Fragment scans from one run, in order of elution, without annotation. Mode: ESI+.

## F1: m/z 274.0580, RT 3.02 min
++++, 70-100%: 257.0901
+++, 30-70%: 237.0558 256.0962 258.1113
++, 10-30%: 174.0886 214.0902 215.0794 228.0987 229.1045 230.1189 232.0991 233.0053 255.0687 255.1139 256.1250 258.0836
+, 0-10%: 136.0736 160.0755 166.0834 187.0951 190.9785 213.0757 216.1040 218.0837 230.0828 231.1009 233.0997 256.1384

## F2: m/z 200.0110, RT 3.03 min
++++, 70-100%: 172.0756 183.0665
+++, 30-70%: 144.0802 174.0912 184.0737

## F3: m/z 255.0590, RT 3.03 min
++++, 70-100%: 240.0904
++, 10-30%: 225.0646 239.0962 241.0911
+, 0-10%: 197.0573 198.0893 212.0696 212.1050 213.1034 214.0536 214.0833 215.0791 215.0942 216.0636 226.0850 227.0786 228.0963 228.1082 229.0903 230.0817 230.1240 235.0865 237.1010 238.0947 239.0754 240.0632 242.0635 243.0426

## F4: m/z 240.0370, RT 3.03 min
++++, 70-100%: 198.0893 214.0846 224.0745 226.0849
+++, 30-70%: 186.0926 197.0613 200.0726 202.0191 202.0918 211.0950 212.0745 212.0945 213.0896 229.0775 238.0748
++, 10-30%: 183.0581 196.0735 197.0810 198.0666 199.0601 199.0962 211.0753 212.0622 214.0533 215.0556 222.1206 225.0782 229.1087

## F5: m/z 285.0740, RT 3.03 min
++++, 70-100%: 195.0914
+++, 30-70%: 244.0918 267.1133 268.0948
++, 10-30%: 108.0431 152.0712 176.0707 196.0959 207.0929 212.0712 225.0772 226.0864 240.0980 242.0832 243.0233 244.1039 246.1118 256.0957 258.1169 266.0809 268.0571 268.1135 269.0974 269.1261 270.0794 270.1221 271.0904 271.1094

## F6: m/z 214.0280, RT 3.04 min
++++, 70-100%: 188.0709
+++, 30-70%: 160.0732 170.0601 175.9989 186.0886 187.0871 188.1068 196.0760 198.0560 199.0578
++, 10-30%: 146.0598 168.0788 169.0884 172.0727 173.0653 173.0842 174.0928 176.0692 177.0085 186.0461 186.1003 187.0600 189.0725 197.0728 198.0842 198.1030 200.0708 200.1075

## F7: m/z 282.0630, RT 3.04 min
++++, 70-100%: 195.0936 264.1099 266.0816 267.1108 268.0971
+++, 30-70%: 195.0822 202.0533 223.0750 225.0824 240.1049 243.0199 254.0851 254.1156 257.1304 264.0743 265.1190 266.1065 266.1217 267.0527 267.0794
++, 10-30%: 221.1063 222.1130 225.0988 236.1107 238.0843 242.1244 253.1028 255.0718

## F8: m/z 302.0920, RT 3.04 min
++++, 70-100%: 286.1091
+++, 30-70%: 221.0595 244.0939 256.0901 256.1325 258.1135 265.0496 272.0937 284.0888 284.1356
++, 10-30%: 148.0786 150.0552 167.0826 178.0877 190.0865 242.0845 246.1136 259.1161 260.0932 260.1190 274.1017 283.0573 283.0956 283.1178 284.1152 285.1237 286.0700 287.1037

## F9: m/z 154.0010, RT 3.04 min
++++, 70-100%: 127.0517 129.0692
+++, 30-70%: 102.0494 114.0470 116.0497 128.0565 129.0816 130.0687 136.0809 137.0750 138.0602 139.0598 142.0669
++, 10-30%: 111.1107 113.9675 127.0048 127.0643 136.0390 153.9982

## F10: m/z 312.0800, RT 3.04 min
++++, 70-100%: 296.1278
+++, 30-70%: 190.0861 254.0773 268.1008 270.1150 294.1152 296.0910 298.1131
++, 10-30%: 176.0738 202.0861 227.0702 255.0789 255.1263 266.0821 266.1210 268.0536 269.0934 271.0144 271.1202 272.0838 294.0697 295.0842 295.1405 297.0340 297.0814 297.1170 297.1388 298.1362

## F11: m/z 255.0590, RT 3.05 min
++++, 70-100%: 214.0464 240.0911
+++, 30-70%: 212.0938 226.0851 227.0835 238.0991 239.0877 255.0551
++, 10-30%: 149.0993 199.0656 199.0852 210.0883 213.0519 213.0790 214.0860 215.0272 215.0773 216.0666 228.0931 228.1072 229.0847 230.1165 236.0706 238.0807 239.1343 240.0688 242.0750 243.0504

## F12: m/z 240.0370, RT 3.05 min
++++, 70-100%: 215.0687
+++, 30-70%: 197.0569 198.0878 212.0680 214.0868 216.1008 225.0658 225.0981 226.0838
++, 10-30%: 162.0535 181.0744 184.0644 197.0756 199.0654 199.0865 201.0721 211.0900 212.1000 212.1162 213.0765 213.0997 214.1249 222.0791 222.1142 224.0756 229.0719 229.1150 238.0820

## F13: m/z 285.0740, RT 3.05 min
++++, 70-100%: 256.0946 266.1161 267.1146 268.0955 270.1124
+++, 30-70%: 152.0698 176.0702 178.0872 195.0861 226.0799 228.0995 240.1006 241.0979 243.0226 244.0966 245.0956 258.1175 267.0793 268.0633 269.0771 269.0988 269.1312 270.0628 270.0791 271.0767
++, 10-30%: 243.1478 260.1279 268.1271

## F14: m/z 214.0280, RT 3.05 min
++++, 70-100%: 186.0528 188.0721 197.0639
+++, 30-70%: 146.0558 160.0696 169.0647 170.0616 172.0807 174.0895 176.0039 176.0723 177.0130 186.0919 186.1082 187.0775 187.0922 188.1076 189.1073 196.0804 198.0529 198.0911 199.0615 199.0874 200.0577 200.0694
++, 10-30%: 108.0434 173.0770 184.0701

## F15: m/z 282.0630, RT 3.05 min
++++, 70-100%: 266.1196 268.0966 282.0600
+++, 30-70%: 136.0592 145.0521 177.0504 192.0638 202.1104 236.0442 239.0777 239.1214 240.0150 240.1067 241.0402 241.0941 241.1109 243.0258 251.0965 254.0813 254.1157 255.1199 256.1003 265.0500 265.0904 267.0605 267.1139
++, 10-30%: 264.0420 266.0855

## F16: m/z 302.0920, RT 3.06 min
++++, 70-100%: 284.0890 286.1023
+++, 30-70%: 166.0839 188.0724 244.1320 272.0966 284.1332 288.1222
++, 10-30%: 178.0881 214.0892 230.0715 232.0975 242.0777 242.1107 242.1234 256.0949 258.1117 259.1069 260.0937 262.1147 271.0978 276.0911 283.0670 283.1122 284.1181 285.0987 285.1192 286.1494

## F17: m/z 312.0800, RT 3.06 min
++++, 70-100%: 270.1096 296.0925
+++, 30-70%: 163.0692 190.0886 253.1069 267.0688 268.0993 271.0170 272.1217 293.0873 294.1031 294.1179 295.1047 295.1662 296.1192 296.1340 297.0976 297.1270 298.1174 298.1457
++, 10-30%: 206.0807 207.0681 241.1056 256.0605 268.1328 271.1182 284.0901 300.1274

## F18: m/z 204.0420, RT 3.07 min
++++, 70-100%: 176.1056
+++, 30-70%: 149.0756 159.0905 162.0560 164.0726 165.0093 176.0739 186.0537 188.0329 188.0715 189.0788
++, 10-30%: 122.0621 132.0435 146.0625 158.0512 160.0794 161.0578 161.0750 162.0854 163.0878 174.0851 177.1018 178.0762 184.0858 186.0882 187.0476 188.1039 189.1004

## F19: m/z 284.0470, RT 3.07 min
++++, 70-100%: 266.0847 268.0932
+++, 30-70%: 228.0605 237.0530 239.0750 242.0808 243.0653 256.0949 257.1113 267.1146 269.0981 269.1239
++, 10-30%: 177.0539 214.0878 225.0991 226.0835 238.0861 240.1016 242.0428 242.1250 244.1006 259.1587 265.0472 266.1213 267.0727 267.0942 269.0710 270.0778

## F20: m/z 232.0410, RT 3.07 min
++++, 70-100%: 188.0750 190.0835 195.0887 216.0694 232.0420
+++, 30-70%: 172.0696 175.0665 176.0683 187.0856 189.0783 191.0219 194.0374 202.0853 204.0663 204.0992 205.0697 214.0507 214.0866 215.0849 216.1026 217.0552 218.0778
++, 10-30%: 161.0721 162.0914 176.0555 186.0565 217.0699 217.1013

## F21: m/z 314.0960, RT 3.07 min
++++, 70-100%: 296.1265 298.1043
+++, 30-70%: 256.0979 258.1140 286.1062 296.0909 298.1399 299.1159 300.1239
++, 10-30%: 215.0914 230.1100 242.0831 254.0876 270.0828 270.1201 271.0841 271.1122 272.1137 274.1066 275.0498 295.0989 297.0862 297.1237 297.1429 298.0670 299.0841 299.1012 299.1441

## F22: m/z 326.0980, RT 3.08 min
++++, 70-100%: 326.1025
+++, 30-70%: 310.1054
++, 10-30%: 282.1132 309.1257 309.1460 311.1106 312.1248
+, 0-10%: 202.0907 244.0918 249.1207 267.1033 267.1309 268.1001 270.1185 272.1205 280.0950 281.0880 282.0754 283.1005 284.0879 284.1197 298.1170 307.1071 308.0936 308.1367 309.1087 310.1318 311.0648

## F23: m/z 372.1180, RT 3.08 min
++++, 70-100%: 354.1368 357.1370
+++, 30-70%: 353.1211 353.1472 354.0960 354.1601 356.1125 356.1467
++, 10-30%: 109.0438 174.0885 219.0282 243.1791 260.0909 295.1179 312.1296 326.1100 326.2119 327.0989 327.1384 329.1068 333.0580 342.1378 353.1024 355.1160 355.1473 356.1696 357.0933 358.1361

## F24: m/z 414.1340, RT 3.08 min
++++, 70-100%: 216.1225
++, 10-30%: 123.1164 159.0649 204.0115 243.0709 270.1051 275.0609 354.1171 354.1408 357.1055 370.0918 372.1465 386.1053 391.4719 396.1016 396.1450 396.1642 397.1042 397.1721 398.1164 398.1722 399.1082 399.1516 400.1392
+, 0-10%: 217.1277 312.0832 395.1235 397.1450

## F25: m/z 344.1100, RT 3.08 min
++++, 70-100%: 344.1085
+++, 30-70%: 326.1059 328.1127
++, 10-30%: 164.0711 270.0821 286.1046 299.1045 300.1143 326.1378 327.1039 327.1260 327.1474 329.1222
+, 0-10%: 190.0879 230.0768 282.1047 284.0909 284.1180 284.1337 296.1283 297.1617 298.1494 302.1018 325.0790 325.1330 326.1643 329.0849 329.1596

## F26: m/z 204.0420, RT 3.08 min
++++, 70-100%: 160.0715 164.0681 189.0761
+++, 30-70%: 116.0568 131.0898 145.0754 148.0786 158.0616 159.0916 161.0811 162.0368 162.0462 164.0536 165.0134 166.0608 174.0771 176.0695 176.0929 176.1111 177.0671 185.0616 186.0539 188.0711 189.1086 191.0327 202.0835
++, 10-30%: 162.0940 167.0612

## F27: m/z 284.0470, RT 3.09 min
++++, 70-100%: 195.0912 256.0943
+++, 30-70%: 177.0572 268.0964 269.1026 270.1084
++, 10-30%: 175.0797 196.0914 199.0782 210.0858 225.0984 228.0623 229.0767 238.0857 239.0808 240.1040 241.0837 242.0765 244.0938 255.0871 255.1118 256.1293 258.1011 266.1172 267.1151 268.1403 269.1295 284.0509

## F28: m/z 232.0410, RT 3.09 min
++++, 70-100%: 195.0885 215.0782 216.0630 216.0994
+++, 30-70%: 159.0717 160.0732 186.0925 188.0761 190.0774 190.0905 192.0709 200.0679 203.0858 204.1004 205.0906 217.0979
++, 10-30%: 150.0551 159.0927 161.0629 175.0888 185.0613 189.0639 206.1160 214.0468 214.0882 214.1214 215.0496 218.0822

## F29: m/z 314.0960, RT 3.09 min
++++, 70-100%: 314.1003
++, 10-30%: 187.9536 270.1086 274.9872 296.0912 298.1077
+, 0-10%: 178.0967 188.0736 233.9605 253.1008 256.0970 258.1084 268.0980 269.0898 271.1139 272.1324 284.0867 286.1026 288.1294 295.0589 295.1030 296.0651 296.1233 297.1244 298.1371 299.1007 299.1181 300.1205

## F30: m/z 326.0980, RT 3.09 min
++++, 70-100%: 326.1008
+++, 30-70%: 310.1086
++, 10-30%: 282.1069 308.0913 309.1377 311.1074 312.1226
+, 0-10%: 201.0788 226.0883 247.1091 265.0779 266.0788 266.1139 268.0608 268.0993 280.0849 283.1097 284.0926 284.1167 284.1331 285.1274 286.1504 299.1388 308.1278 308.1473 310.1481 311.1475 312.0789

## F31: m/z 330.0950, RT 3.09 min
++++, 70-100%: 330.0935
+++, 30-70%: 312.1236 314.1346
++, 10-30%: 270.1154 272.1332 284.1025 286.1407 288.1198 311.0947 311.1402 312.0878 314.1003 316.1169
+, 0-10%: 203.0889 212.0676 230.0866 257.1055 272.0928 274.1059 284.0895 287.0565 294.1154 300.1239 311.1133 313.0872 313.1171 315.0959 315.1379

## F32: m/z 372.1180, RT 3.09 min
++++, 70-100%: 354.1346
+++, 30-70%: 353.1253 354.1133 355.1446 356.1067 357.1100 357.1306 358.1339
++, 10-30%: 162.0506 206.0910 270.1139 282.1400 296.0912 296.1029 298.1086 310.1106 312.0863 314.1480 315.0403 325.1046 326.1593 327.1402 330.1357 340.1172 342.0971 353.1514 356.1462 356.1658

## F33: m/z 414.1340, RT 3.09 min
++++, 70-100%: 216.1224
++, 10-30%: 123.1172 159.0649 217.1274 396.1536
+, 0-10%: 99.0456 102.0942 176.0941 242.1367 325.1050 342.1379 352.1440 353.0812 355.1647 357.1554 367.0317 370.1353 370.1668 375.0334 395.1429 396.0974 396.1206 397.1101 397.1505 398.1180 398.1576 399.1602 400.1500

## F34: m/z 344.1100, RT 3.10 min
++++, 70-100%: 344.1088
+++, 30-70%: 326.1375
++, 10-30%: 284.1328 301.1194 326.1008 327.1303 328.1168 328.1594
+, 0-10%: 164.0694 190.0882 200.0681 216.0906 283.1311 284.0946 286.0990 298.1105 298.1476 300.1189 300.1537 312.0889 312.1219 325.0674 325.1585 329.0708 329.0954 329.1230 330.1122 330.1361

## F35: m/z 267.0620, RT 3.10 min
++++, 70-100%: 223.0856 249.1007 254.1044
+++, 30-70%: 159.0911 187.9548 224.0928
++, 10-30%: 161.0718 197.0598 206.0848 222.0771 223.0713 225.0890 235.0837 241.0466 241.0927 251.0974 252.1003 253.0495 253.1036

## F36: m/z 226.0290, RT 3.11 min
++++, 70-100%: 184.0746 197.0833 198.0904
+++, 30-70%: 183.0720 198.0599 199.0746 199.0899 200.0704 202.0862 209.0807 211.0643 211.0872 212.0695
++, 10-30%: 129.0546 174.0948 181.0840 185.0872 186.0923 187.0596 188.0704 196.0765 197.1044 198.1326 200.0569 200.1039 212.1197 213.0745 215.0556

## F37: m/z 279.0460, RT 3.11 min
++++, 70-100%: 201.0465
++, 10-30%: 202.0461 236.0767 236.0948 254.1216 260.1313 262.1136
+, 0-10%: 176.0715 200.0680 218.0807 232.0952 237.0495 237.0617 237.0933 238.0847 239.0244 250.1028 251.0796 252.1056 253.0948 260.0841 260.1006 261.1006 261.1283 263.1209 264.1000 266.1059

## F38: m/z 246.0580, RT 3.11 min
++++, 70-100%: 205.0056 228.0991
+++, 30-70%: 108.0453 139.0759 200.1058 213.0816 218.1184 230.0796 231.0854
++, 10-30%: 136.0726 189.0779 202.0856 202.1185 204.0659 204.1078 205.0201 206.0112 207.0214 207.0895 217.1064 219.0862 227.0291 227.0847 228.0617 229.0940 230.0621 230.1169 232.0754

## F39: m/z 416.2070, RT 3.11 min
++++, 70-100%: 216.1233
++, 10-30%: 123.1167 159.0654 202.1058 217.1268
+, 0-10%: 81.0712 84.0804 99.0405 102.0888 115.0366 145.0470 160.0666 241.1457 242.1385 275.1429 335.1384 342.1338 356.1518 372.1412 375.0742 386.1259 398.1348 398.1710 399.1141 399.1572 400.1264 401.0912 402.1312

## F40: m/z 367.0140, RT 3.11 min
++++, 70-100%: 352.1168
+++, 30-70%: 176.0685 324.1287 349.1168 350.1026 350.1388 351.1376
++, 10-30%: 134.0610 204.1290 239.0747 248.1226 258.1168 283.0605 307.0563 310.0970 310.1109 324.1651 325.1225 335.1122 336.1378 338.1410 348.1139 348.1434 348.1934 351.0376 351.1647 352.1520 352.1688

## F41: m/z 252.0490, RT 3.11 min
++++, 70-100%: 195.0904 225.0988 238.0488 239.0823
+++, 30-70%: 162.0913 184.0739 205.0711 207.1045 226.0861 226.9522 235.0669 237.0422 237.0686 238.0721 238.0896
++, 10-30%: 181.0660 208.0754 210.0978 213.0546 213.0754 213.0992 226.1173 227.0413 234.0729 235.0842 236.0964 238.1114 240.0607

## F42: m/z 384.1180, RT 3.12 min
++++, 70-100%: 324.1224 326.1378 340.1171 366.1319 368.0953 368.1151 370.1290
+++, 30-70%: 190.0870 232.0895 244.0938 270.1154 309.1132 312.1218 320.1239 324.0875 325.0923 327.1381 338.1006 341.1478 345.0556 354.0966 365.1159 366.0916 367.0322 367.1267 368.1547 369.1476 370.1605

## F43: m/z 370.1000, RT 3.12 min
++++, 70-100%: 352.1138 354.1361
+++, 30-70%: 176.0700 192.1086 325.0745 338.1006 353.1511 354.0924 355.0396
++, 10-30%: 150.0559 214.1061 310.1107 311.0517 312.0813 314.0911 324.1266 328.1496 331.0302 339.1407 340.1097 342.1207 351.1230 351.1378 352.1664 353.1095 353.1271 355.1146 355.1315

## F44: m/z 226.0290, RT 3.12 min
++++, 70-100%: 198.0923 200.0706 202.0862 213.0801 214.0719 215.0629
+++, 30-70%: 170.0567 182.0578 183.0716 183.0943 184.0760 185.0655 185.0787 188.0696 189.0084 194.0748 197.0569 197.0990 198.0749 199.0666 199.0838 200.0495 200.0949 201.1042 210.0893 211.0777 212.0666 215.0901

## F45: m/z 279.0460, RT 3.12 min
++++, 70-100%: 201.0458
++, 10-30%: 202.0504 237.0578 239.0814 252.1074 254.0789 260.0933 262.1092
+, 0-10%: 151.0885 175.0914 202.0837 218.0801 218.1163 221.0547 235.0892 236.1169 238.0646 246.0824 251.0816 253.1015 254.1169 260.0669 261.1047 263.0864 264.0611 264.1004 265.0895 265.1031

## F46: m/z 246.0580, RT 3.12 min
++++, 70-100%: 230.0809
+++, 30-70%: 139.0746 188.0681 200.1099 204.1019 205.0076 228.0647 228.1010 231.0884
++, 10-30%: 108.0432 108.0512 190.0849 200.0684 201.1006 202.0459 202.0878 202.1249 203.0882 203.1195 204.0055 204.0661 213.0829 217.0705 218.1073 218.1203 227.0306 227.0818 232.0952

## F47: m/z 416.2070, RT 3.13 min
++++, 70-100%: 216.1229
++, 10-30%: 159.0667 202.1072 217.1240
+, 0-10%: 81.0706 84.0801 99.0446 102.0907 115.0392 123.1184 160.0692 176.0914 242.1384 298.2019 401.1263

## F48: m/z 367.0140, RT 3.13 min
++++, 70-100%: 352.1129
+++, 30-70%: 176.0704 308.1155 322.1016 324.1245 348.1235 348.1459 349.1172 350.1030 350.1248 350.1400 351.1298 352.1287
++, 10-30%: 151.0796 179.0966 201.0538 304.1070 325.1159 326.1059 334.0990 338.1037 338.1432 339.1445 349.1494 350.1958 351.1052 351.1688 353.1366

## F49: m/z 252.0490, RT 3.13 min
++++, 70-100%: 238.0781
+++, 30-70%: 145.0772 195.0985 197.0769 208.0979 212.0729 215.0821 223.0754 225.1051 226.0822 234.0371 235.0835 236.0684 236.0920 237.0530 237.1035 239.0768 239.0912 240.0896
++, 10-30%: 212.0566 213.0630 225.0786 226.1215 227.0940 228.1077 234.0786 235.0977 237.0696

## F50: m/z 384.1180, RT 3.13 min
++++, 70-100%: 368.1507
+++, 30-70%: 306.1230 325.1262 326.1379 338.1331 340.1103 341.1064 343.0692 366.1349 366.1589 367.1320 367.1621 368.1196 369.1481
++, 10-30%: 202.1006 209.0493 242.0794 272.0896 299.0546 323.1095 338.1009 339.0820 350.1243 365.1804 366.0991 369.1148 370.1329 370.1693

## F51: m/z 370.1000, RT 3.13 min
++++, 70-100%: 354.1336
+++, 30-70%: 244.0927 310.1108 326.1413 329.0692 352.1176 353.1507 355.1241
++, 10-30%: 175.0797 228.0665 255.0860 283.1079 286.0966 295.1088 312.1176 325.1199 326.1009 338.1016 339.1172 351.1308 351.1463 352.1455 354.0984 354.2256 355.0330 355.1793 356.1061 356.1404

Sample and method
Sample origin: Lecanicillium psalliotae
Instrument: Xevo TQ MS
Study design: Pure cultures of the hyperparasitic fungus Lecanicillium psalliotae were grown on different solid substrates (oats, brown rice, white rice, coffee) to compare their metabolite profiles. Runs include blanks and a pooled QC.
Strain: H35
Medium: coffee
Study: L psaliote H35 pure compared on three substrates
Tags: Hyperparasite fungi
